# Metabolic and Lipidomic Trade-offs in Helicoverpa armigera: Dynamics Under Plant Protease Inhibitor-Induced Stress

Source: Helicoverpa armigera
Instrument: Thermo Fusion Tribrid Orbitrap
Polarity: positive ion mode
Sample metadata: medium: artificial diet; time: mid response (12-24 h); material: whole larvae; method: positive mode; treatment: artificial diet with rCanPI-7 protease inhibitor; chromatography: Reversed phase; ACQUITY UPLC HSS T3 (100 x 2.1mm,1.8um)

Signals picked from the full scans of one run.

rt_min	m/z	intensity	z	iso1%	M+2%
3.64	1047.146	4.6e5	2	102	-
3.64	467.276	3.4e5	1	30	-
3.64	1044.586	2.1e5	1	48	-
3.64	964.585	2.1e5	1	44	-
3.64	485.265	1.6e5	-	-	-
3.64	1096.601	1.6e5	-	-	-
3.64	381.167	1.5e5	-	-	-
3.64	342.371	1.3e5	1	38	-
3.64	394.292	9.7e4	-	-	-
3.64	917.580	9.6e4	1	76	-
3.64	502.333	9.0e4	-	-	-
3.64	522.288	8.8e4	-	-	-
3.64	456.402	8.6e4	-	-	-
3.64	681.311	8.0e4	-	-	-
3.64	986.566	7.5e4	-	-	-
3.64	202.076	6.6e4	-	-	-
3.64	1070.716	6.0e4	-	-	-
3.67	337.198	1.0e6	1	18	-
3.67	351.178	4.4e5	1	26	-
3.67	640.391	3.8e5	1	38	-
3.67	532.351	3.5e5	1	23	-
3.67	462.295	3.2e5	1	29	-
3.67	986.592	2.4e5	1	63	-
3.67	291.230	1.0e5	-	-	-
3.67	517.332	9.5e4	-	-	-
3.67	586.239	9.4e4	-	-	-
3.67	1009.526	8.6e4	-	-	-
3.67	1004.570	7.0e4	-	-	-
3.67	815.502	6.9e4	-	-	-
3.67	564.328	6.8e4	-	-	-
3.67	319.188	6.7e4	-	-	-
3.67	252.048	6.3e4	-	-	-
3.67	335.183	6.3e4	-	-	-
3.70	570.349	4.8e5	1	36	17
3.70	1037.113	1.3e5	2	111	-
3.70	469.391	7.3e4	-	-	-
3.70	385.151	5.8e4	-	-	-
3.70	408.227	5.2e4	-	-	-
3.73	354.334	1.9e5	1	19	-
3.73	602.293	1.2e5	-	-	-
3.73	660.243	1.1e5	-	-	-
3.73	333.167	8.9e4	-	-	-
3.73	1054.628	8.0e4	-	-	-
3.73	1032.649	8.0e4	-	-	-
3.73	1097.603	6.1e4	-	-	-
3.73	1091.695	5.8e4	-	-	-
3.73	1114.603	5.3e4	-	-	-
3.73	604.289	4.6e4	-	-	-
3.76	330.298	2.5e5	1	22	-
3.76	400.376	2.0e5	-	-	-
3.76	748.295	1.0e5	1	34	-
3.76	526.243	9.6e4	-	-	-
3.76	543.339	7.6e4	-	-	-
3.76	614.327	7.0e4	-	-	-
3.76	507.246	5.3e4	-	-	-
3.76	489.812	5.3e4	-	-	-
3.76	670.279	5.0e4	-	-	-
3.76	533.838	4.3e4	-	-	-
3.76	850.515	4.2e4	-	-	-
3.79	525.272	1.3e5	-	-	-
3.79	864.565	1.2e5	1	50	-
3.79	728.230	7.0e4	-	-	-
3.79	506.320	6.3e4	-	-	-
3.79	654.226	5.5e4	-	-	-
3.79	507.290	4.5e4	-	-	-
3.82	324.287	1.1e6	1	23	-
3.82	842.583	4.8e5	1	45	15
3.82	592.256	1.6e5	-	-	-
3.82	1016.614	7.3e4	1	69	-
3.82	251.045	4.1e4	-	-	-
3.85	532.334	4.3e5	1	38	-
3.85	346.269	2.3e5	1	21	-
3.85	690.453	8.3e4	1	46	-
3.85	695.408	7.1e4	1	46	-
3.85	816.282	5.7e4	-	-	-
3.85	830.583	4.7e4	-	-	-
3.88	343.219	1.2e5	1	25	-
3.88	380.334	1.1e5	-	-	-
3.88	299.256	5.8e4	-	-	-
3.88	539.367	5.7e4	-	-	-
3.88	479.194	5.4e4	-	-	-
3.91	452.370	2.1e5	1	31	-
3.91	702.532	1.5e5	1	51	-
3.91	363.308	1.2e5	-	-	-
3.91	527.346	1.1e5	1	42	-
3.91	372.345	7.2e4	-	-	-
3.91	411.206	6.0e4	-	-	-
3.91	311.292	5.8e4	-	-	-
3.91	432.401	5.8e4	-	-	-
3.91	412.423	5.0e4	-	-	-
3.94	810.523	4.1e4	-	-	-
4.00	368.386	6.0e4	1	31	-
4.00	336.308	4.8e4	-	-	-
4.03	658.506	1.7e5	1	45	-
4.06	529.323	1.1e6	1	28	7
4.06	991.548	8.0e5	1	57	21
4.06	414.355	7.1e5	1	25	4
4.06	336.324	3.2e5	-	-	-
4.06	1007.522	3.1e5	1	66	24
4.06	516.329	2.9e5	-	-	-
